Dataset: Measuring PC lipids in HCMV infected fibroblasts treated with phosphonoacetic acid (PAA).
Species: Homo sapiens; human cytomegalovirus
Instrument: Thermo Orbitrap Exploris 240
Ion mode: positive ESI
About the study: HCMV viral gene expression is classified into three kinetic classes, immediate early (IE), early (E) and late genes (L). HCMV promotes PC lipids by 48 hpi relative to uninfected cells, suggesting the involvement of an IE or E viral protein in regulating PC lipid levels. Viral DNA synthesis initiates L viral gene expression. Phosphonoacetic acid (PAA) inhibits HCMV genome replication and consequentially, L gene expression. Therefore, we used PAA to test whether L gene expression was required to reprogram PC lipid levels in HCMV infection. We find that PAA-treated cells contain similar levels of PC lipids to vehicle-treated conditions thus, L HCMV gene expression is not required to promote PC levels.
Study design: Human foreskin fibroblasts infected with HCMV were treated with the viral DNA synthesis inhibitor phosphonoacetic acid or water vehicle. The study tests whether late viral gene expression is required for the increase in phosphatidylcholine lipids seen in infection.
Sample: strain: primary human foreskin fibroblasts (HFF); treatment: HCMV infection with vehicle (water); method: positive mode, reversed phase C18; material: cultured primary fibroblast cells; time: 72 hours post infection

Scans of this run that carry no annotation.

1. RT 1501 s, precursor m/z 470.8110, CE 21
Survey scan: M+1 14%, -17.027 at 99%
**s (above 30% of base peak)** 159.8653, 161.9653, 171.9385, 245.1603, 312.1214, 363.7893, 452.2333, 461.1755

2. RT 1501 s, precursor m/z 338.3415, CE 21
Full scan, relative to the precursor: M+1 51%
**s (above 30% of base peak)** 338.3414
**m (5-30%)** 68.0416, 81.9639, 100.8998, 113.8672, 254.0968, 312.7993

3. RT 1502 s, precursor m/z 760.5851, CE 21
**s (above 30% of base peak)** 203.0850, 281.0516, 299.0623, 300.0622, 301.0595, 355.0691, 429.0870, 431.0875, 505.1058
**m (5-30%)** 95.9642, 126.8271, 184.0730, 225.0442, 239.0950, 283.0500, 357.0684, 359.0296, 360.0294, 415.0364, 417.0336, 430.0888, 593.9156, 612.4012, 660.4640, 679.5153

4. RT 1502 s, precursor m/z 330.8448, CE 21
**s (above 30% of base peak)** 118.8390, 132.0718, 167.2118, 194.9940, 213.0184, 330.8448

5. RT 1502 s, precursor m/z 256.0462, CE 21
**s (above 30% of base peak)** 194.0092, 256.0459
**m (5-30%)** 53.8936, 202.0901, 221.2756

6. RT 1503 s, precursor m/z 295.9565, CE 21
**s (above 30% of base peak)** 90.9768, 125.1076, 207.1852
**m (5-30%)** 51.9033, 72.0002, 120.8332, 242.8700, 295.9575

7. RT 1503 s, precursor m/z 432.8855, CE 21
**s (above 30% of base peak)** 98.9842, 113.0301, 288.2471, 323.0135, 328.3369, 369.9082, 377.9067

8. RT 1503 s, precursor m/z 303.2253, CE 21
**s (above 30% of base peak)** 102.1279, 203.0849
**m (5-30%)** 56.6919, 57.4942, 67.1151, 75.6227, 81.4550, 84.4967, 92.6024, 219.6084, 287.8636

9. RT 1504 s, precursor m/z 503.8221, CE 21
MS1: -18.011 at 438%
**s (above 30% of base peak)** 203.0855
**m (5-30%)** 137.0228, 156.8647, 363.9389, 378.1389, 423.6577

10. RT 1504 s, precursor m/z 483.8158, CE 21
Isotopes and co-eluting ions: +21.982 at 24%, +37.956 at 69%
**s (above 30% of base peak)** 83.0160, 119.1069, 202.0899, 294.1532, 301.7421, 424.2927

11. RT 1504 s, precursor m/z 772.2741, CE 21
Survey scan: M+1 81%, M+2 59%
**s (above 30% of base peak)** 150.1579, 166.9681, 173.0007, 285.6934, 462.3252, 597.3413, 772.2762

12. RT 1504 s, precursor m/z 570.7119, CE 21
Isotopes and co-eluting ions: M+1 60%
**s (above 30% of base peak)** 203.0852, 480.7164, 570.7134
**m (5-30%)** 131.1243, 169.0706, 265.3159, 431.1540, 453.7318, 469.7225

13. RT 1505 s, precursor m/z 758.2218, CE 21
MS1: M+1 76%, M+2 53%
**s (above 30% of base peak)** 758.2211
**m (5-30%)** 167.0555, 221.0846, 281.0516, 299.0616, 341.0191, 355.0696, 359.0279, 415.0355, 429.0882, 503.1083
**w (below 5%)** 91.0573, 149.0448, 194.8127, 225.0428, 228.2844, 239.0948, 285.0101, 344.9766, 353.2789

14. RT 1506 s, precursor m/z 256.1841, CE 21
**s (above 30% of base peak)** 256.1841
**m (5-30%)** 194.0090
**w (below 5%)** 90.9766, 118.0851, 196.8080

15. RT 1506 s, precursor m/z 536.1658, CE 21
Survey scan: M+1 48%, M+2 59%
**s (above 30% of base peak)** 202.0775, 299.0616, 536.1660
**m (5-30%)** 99.8692, 100.9624, 159.8460, 175.2258, 203.0848, 253.3014, 386.3205, 438.1615, 500.1525, 519.1375

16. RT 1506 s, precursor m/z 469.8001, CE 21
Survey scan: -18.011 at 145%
**s (above 30% of base peak)** 202.0776
**m (5-30%)** 75.8782, 78.0688, 82.8921, 84.9410, 259.9002

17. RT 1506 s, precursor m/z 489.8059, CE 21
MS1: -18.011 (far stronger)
**s (above 30% of base peak)** 202.0779
**m (5-30%)** 101.9825, 102.8794, 115.0318, 118.9199, 150.1152, 203.0836, 474.0310

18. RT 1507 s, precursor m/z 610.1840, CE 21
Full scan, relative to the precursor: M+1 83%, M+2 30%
**s (above 30% of base peak)** 202.0776, 355.0697, 610.1836
**m (5-30%)** 70.9425, 87.9595, 99.0445, 103.0059, 152.9274, 155.9033, 158.0800, 194.8925, 203.0842, 221.0844, 239.0949, 262.3239, 281.0515, 285.0111, 389.7009, 400.9843, 497.9975

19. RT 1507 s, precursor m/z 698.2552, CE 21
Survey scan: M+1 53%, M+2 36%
**s (above 30% of base peak)** 202.0780, 221.0844, 239.0944, 698.2543
**m (5-30%)** 192.9858, 203.0842, 274.1419, 281.0508, 295.1037, 299.0634, 369.1222

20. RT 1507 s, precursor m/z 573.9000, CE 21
**s (above 30% of base peak)** 202.0778
**m (5-30%)** 67.9733, 68.9658, 79.8852, 99.9029, 186.0848, 344.1580, 402.8876

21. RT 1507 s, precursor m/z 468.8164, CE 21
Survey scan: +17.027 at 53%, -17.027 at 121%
**s (above 30% of base peak)** 202.0781, 409.7887
**m (5-30%)** 63.9464, 100.0125, 203.0820, 237.0613, 427.8005

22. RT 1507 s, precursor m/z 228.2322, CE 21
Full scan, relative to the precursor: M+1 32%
**s (above 30% of base peak)** 228.2321
**m (5-30%)** 96.8679, 202.0776
**w (below 5%)** 159.0614, 181.0392

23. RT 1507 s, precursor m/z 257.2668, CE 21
**s (above 30% of base peak)** 202.0778, 257.2668
**m (5-30%)** 83.8698, 92.1083, 103.0505, 118.9268, 164.1959, 165.1082, 195.0127

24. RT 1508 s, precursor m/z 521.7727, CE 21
**s (above 30% of base peak)** 202.0779, 330.8448
**m (5-30%)** 63.9197, 75.0719, 94.9490, 104.0111, 144.9758, 213.2598, 270.2427, 304.9344, 317.1955

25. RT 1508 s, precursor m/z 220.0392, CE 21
**s (above 30% of base peak)** 202.0773
**m (5-30%)** 94.9712, 121.1352, 135.9453, 137.9785

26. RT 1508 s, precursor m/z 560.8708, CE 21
**s (above 30% of base peak)** 202.0776
**m (5-30%)** 142.1106, 147.0458, 404.0885, 417.4005

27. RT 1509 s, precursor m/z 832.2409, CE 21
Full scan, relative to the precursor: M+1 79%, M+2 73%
**s (above 30% of base peak)** 355.0699, 832.2401
**m (5-30%)** 221.0853, 239.0947, 281.0506, 299.0617, 359.0295, 415.0363, 423.6907, 699.1232
**w (below 5%)** 149.0452, 167.0574, 250.8791

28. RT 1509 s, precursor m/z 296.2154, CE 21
**s (above 30% of base peak)** 207.1855, 296.2156
**m (5-30%)** 55.0250, 90.9767, 125.1073, 187.2397

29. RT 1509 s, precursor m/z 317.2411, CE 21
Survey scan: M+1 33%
**s (above 30% of base peak)** 102.1277
**m (5-30%)** 51.5949, 51.7578, 64.9636, 65.4159, 116.4654, 121.6600, 177.2421, 246.5487

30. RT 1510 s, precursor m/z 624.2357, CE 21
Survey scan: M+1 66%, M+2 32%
**s (above 30% of base peak)** 74.0203, 84.0783, 88.0536, 149.0450, 183.7807, 221.0848, 239.0951, 295.1034, 369.1213, 383.8216, 624.2349

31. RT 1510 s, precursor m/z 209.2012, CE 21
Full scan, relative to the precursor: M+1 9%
**s (above 30% of base peak)** 209.2012
**w (below 5%)** 56.0191, 58.8893, 167.0344

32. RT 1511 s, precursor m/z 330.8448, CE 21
**s (above 30% of base peak)** 203.0852, 330.8450
**m (5-30%)** 96.9301, 107.0684, 170.0499, 185.1521

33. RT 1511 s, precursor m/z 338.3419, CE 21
**s (above 30% of base peak)** 338.3426
**m (5-30%)** 62.9978, 125.0200, 215.0276, 221.7486

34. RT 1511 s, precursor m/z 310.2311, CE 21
**s (above 30% of base peak)** 203.0849, 207.1859, 310.2315
**m (5-30%)** 125.1074, 187.1977

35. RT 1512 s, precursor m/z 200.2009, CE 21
**s (above 30% of base peak)** 200.2009
**m (5-30%)** 140.1433

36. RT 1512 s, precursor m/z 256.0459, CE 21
**s (above 30% of base peak)** 194.0090, 203.0862, 256.0459
**m (5-30%)** 115.1175, 221.0706, 231.0136

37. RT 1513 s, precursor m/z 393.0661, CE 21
**s (above 30% of base peak)** 203.0852, 302.8203, 393.0652
**m (5-30%)** 71.0855, 99.0167, 150.0272, 180.9137, 193.1698, 198.9098, 248.9143, 290.9612, 308.9734, 375.4431

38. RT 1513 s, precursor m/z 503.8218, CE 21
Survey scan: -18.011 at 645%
**s (above 30% of base peak)** 58.1124, 59.2255, 59.9425, 65.9949, 88.3899, 112.1888, 203.7269, 361.5321

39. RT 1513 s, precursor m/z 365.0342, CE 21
**s (above 30% of base peak)** 262.9302, 365.0345
**m (5-30%)** 72.1063, 260.7125, 325.0282, 342.0074

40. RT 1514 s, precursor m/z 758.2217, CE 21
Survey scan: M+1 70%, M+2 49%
**s (above 30% of base peak)** 758.2219
**m (5-30%)** 149.0449, 167.0554, 203.0856, 221.0843, 239.0952, 281.0503, 299.0616, 355.0700, 359.0288, 415.0358, 429.0889, 503.1067
**w (below 5%)** 169.0249, 210.8060, 319.9460, 341.0187, 399.1679, 506.1224
